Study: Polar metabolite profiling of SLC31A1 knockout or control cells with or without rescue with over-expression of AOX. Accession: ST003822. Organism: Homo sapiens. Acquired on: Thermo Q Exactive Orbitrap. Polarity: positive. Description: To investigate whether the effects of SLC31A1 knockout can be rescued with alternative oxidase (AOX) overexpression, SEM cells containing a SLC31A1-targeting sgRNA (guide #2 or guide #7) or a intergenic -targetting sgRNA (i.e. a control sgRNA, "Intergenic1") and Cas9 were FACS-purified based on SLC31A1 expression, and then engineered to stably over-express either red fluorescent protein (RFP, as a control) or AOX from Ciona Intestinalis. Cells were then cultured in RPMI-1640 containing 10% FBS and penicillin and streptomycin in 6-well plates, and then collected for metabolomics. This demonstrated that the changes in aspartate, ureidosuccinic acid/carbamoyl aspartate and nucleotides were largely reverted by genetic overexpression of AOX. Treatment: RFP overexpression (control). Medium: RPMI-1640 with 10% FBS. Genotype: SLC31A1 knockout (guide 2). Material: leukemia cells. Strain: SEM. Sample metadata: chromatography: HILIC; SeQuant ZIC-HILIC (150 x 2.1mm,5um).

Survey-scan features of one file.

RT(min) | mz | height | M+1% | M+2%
8.72 | 379.133 | 1.5e5 | - | -
8.72 | 450.104 | 1.4e5 | - | -
8.72 | 285.059 | 1.4e5 | - | -
8.72 | 424.107 | 1.3e5 | - | -
8.72 | 343.113 | 1.1e5 | - | -
8.72 | 230.078 | 1.1e5 | - | -
8.72 | 127.020 | 1.1e5 | - | -
8.72 | 229.129 | 1.1e5 | - | -
8.72 | 96.044 | 1.1e5 | - | -
8.72 | 358.084 | 1.0e5 | - | -
8.72 | 297.057 | 9.8e4 | - | -
8.72 | 421.107 | 8.7e4 | - | -
8.72 | 344.096 | 8.3e4 | - | -
8.72 | 207.097 | 7.4e4 | - | -
8.74 | 148.004 | 3.7e5 | - | -
8.74 | 501.066 | 2.7e5 | - | -
8.74 | 377.118 | 2.6e5 | - | -
8.74 | 398.031 | 2.0e5 | - | -
8.74 | 304.065 | 1.9e5 | - | -
8.74 | 362.107 | 1.8e5 | - | -
8.74 | 405.112 | 1.8e5 | - | -
8.74 | 305.097 | 1.8e5 | - | -
8.74 | 284.097 | 1.7e5 | - | -
8.74 | 108.011 | 1.7e5 | - | -
8.74 | 315.069 | 1.5e5 | - | -
8.74 | 201.051 | 1.5e5 | - | -
8.74 | 301.066 | 1.5e5 | - | -
8.74 | 143.048 | 1.4e5 | - | -
8.74 | 320.097 | 1.2e5 | - | -
8.74 | 405.208 | 1.1e5 | - | -
8.74 | 144.138 | 8.6e4 | - | -
8.74 | 255.061 | 7.7e4 | - | -
8.74 | 209.044 | 7.6e4 | - | -
8.74 | 377.070 | 7.1e4 | - | -
8.77 | 168.011 | 3.9e5 | - | -
8.77 | 324.091 | 3.8e5 | - | -
8.77 | 433.107 | 3.2e5 | - | -
8.77 | 773.069 | 3.1e5 | - | -
8.77 | 408.112 | 2.5e5 | - | -
8.77 | 523.048 | 2.3e5 | - | -
8.77 | 307.065 | 1.9e5 | - | -
8.77 | 318.092 | 1.9e5 | - | -
8.77 | 376.050 | 1.8e5 | - | -
8.77 | 552.101 | 1.5e5 | - | -
8.77 | 334.123 | 1.5e5 | - | -
8.77 | 128.034 | 1.4e5 | - | -
8.77 | 253.032 | 1.1e5 | - | -
8.77 | 447.111 | 1.0e5 | - | -
8.77 | 398.017 | 9.9e4 | - | -
8.77 | 303.069 | 9.1e4 | - | -
8.77 | 119.045 | 8.2e4 | - | -
8.77 | 237.108 | 7.8e4 | - | -
8.79 | 199.021 | 4.3e5 | - | -
8.79 | 368.081 | 4.0e5 | - | -
8.79 | 486.071 | 3.8e5 | - | -
8.79 | 306.081 | 2.6e5 | - | -
8.79 | 264.071 | 2.5e5 | - | -
8.79 | 394.077 | 2.0e5 | - | -
8.79 | 255.017 | 1.8e5 | - | -
8.79 | 314.107 | 1.7e5 | - | -
8.79 | 98.983 | 1.5e5 | - | -
8.79 | 282.082 | 1.4e5 | - | -
8.79 | 170.045 | 1.4e5 | - | -
8.79 | 373.036 | 1.3e5 | - | -
8.79 | 279.070 | 1.3e5 | - | -
8.79 | 227.055 | 1.1e5 | - | -
8.79 | 150.055 | 8.3e4 | - | -
8.79 | 365.106 | 7.9e4 | - | -
8.79 | 331.113 | 7.5e4 | - | -
8.79 | 359.058 | 7.4e4 | - | -
8.82 | 374.129 | 3.6e5 | - | -
8.82 | 95.013 | 2.9e5 | - | -
8.82 | 273.072 | 2.7e5 | - | -
8.82 | 249.060 | 2.1e5 | - | -
8.82 | 289.053 | 1.8e5 | - | -
8.82 | 458.085 | 1.5e5 | - | -
8.82 | 611.081 | 1.5e5 | - | -
8.82 | 270.054 | 1.4e5 | - | -
8.82 | 146.045 | 1.4e5 | - | -
8.82 | 436.107 | 1.4e5 | - | -
8.82 | 176.055 | 1.3e5 | - | -
8.82 | 423.123 | 1.3e5 | - | -
8.82 | 364.134 | 1.1e5 | - | -
8.82 | 149.064 | 1.0e5 | - | -
8.82 | 243.049 | 9.3e4 | - | -
8.82 | 485.074 | 9.0e4 | - | -
8.82 | 287.087 | 7.5e4 | - | -
8.84 | 351.009 | 4.3e5 | - | -
8.84 | 206.066 | 3.1e5 | - | -
8.84 | 288.069 | 2.9e5 | - | -
8.84 | 347.096 | 2.1e5 | - | -
8.84 | 276.998 | 1.9e5 | - | -
8.84 | 405.099 | 1.9e5 | - | -
8.84 | 237.006 | 1.8e5 | - | -
8.84 | 584.067 | 1.6e5 | - | -
8.84 | 404.128 | 1.6e5 | - | -
8.84 | 112.023 | 1.4e5 | - | -
8.84 | 598.099 | 1.3e5 | - | -
8.84 | 246.061 | 1.3e5 | - | -
8.84 | 431.078 | 1.3e5 | - | -
